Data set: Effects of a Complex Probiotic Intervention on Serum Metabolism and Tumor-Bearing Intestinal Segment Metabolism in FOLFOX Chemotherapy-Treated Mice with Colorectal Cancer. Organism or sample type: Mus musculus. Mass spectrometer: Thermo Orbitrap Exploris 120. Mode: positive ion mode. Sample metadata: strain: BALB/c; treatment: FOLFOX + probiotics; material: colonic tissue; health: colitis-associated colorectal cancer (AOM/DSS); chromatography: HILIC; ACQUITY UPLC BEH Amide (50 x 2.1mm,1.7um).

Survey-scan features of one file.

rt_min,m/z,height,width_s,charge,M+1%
1.83,339.141,1.5e5,3,-,-
1.83,219.174,1.4e5,23,-,-
1.83,168.065,1.0e5,9,-,-
1.83,170.092,9.4e4,37,-,-
1.83,136.940,8.6e4,23,-,-
1.83,275.277,7.5e4,5,-,-
1.83,157.060,7.1e4,5,-,-
1.84,538.281,8.9e5,3,1,35
1.84,484.279,7.9e5,3,-,-
1.84,554.254,7.4e5,3,1,34
1.84,516.299,6.4e5,3,1,31
1.84,881.514,4.5e5,3,-,-
1.84,897.487,4.2e5,3,-,-
1.84,504.308,4.0e5,2,-,-
1.84,450.297,3.8e5,3,-,-
1.84,599.503,3.7e5,3,-,-
1.84,498.288,3.7e5,3,-,-
1.84,126.102,2.5e5,75,-,-
1.84,747.603,2.3e5,4,-,-
1.84,745.587,2.0e5,3,-,-
1.84,560.263,2.0e5,3,-,-
1.84,890.572,1.9e5,3,-,-
1.84,285.097,1.3e5,12,-,-
1.84,150.055,1.1e5,8,-,-
1.84,140.986,9.0e4,5,-,-
1.84,382.200,8.2e4,4,-,-
1.85,498.235,7.9e5,3,-,-
1.85,482.261,7.5e5,3,-,-
1.85,592.469,6.4e5,3,-,-
1.85,564.401,5.5e5,3,-,-
1.85,907.605,5.3e5,5,1,39
1.85,592.372,4.1e5,5,2,61
1.85,520.288,2.9e5,3,-,-
1.85,164.082,1.6e5,36,-,-
1.85,912.560,1.2e5,3,-,-
1.85,139.123,1.2e5,82,-,-
1.86,492.367,9.8e5,3,-,-
1.86,130.159,4.8e5,36,-,-
1.86,186.036,1.4e5,18,-,-
1.86,195.149,1.2e5,71,-,-
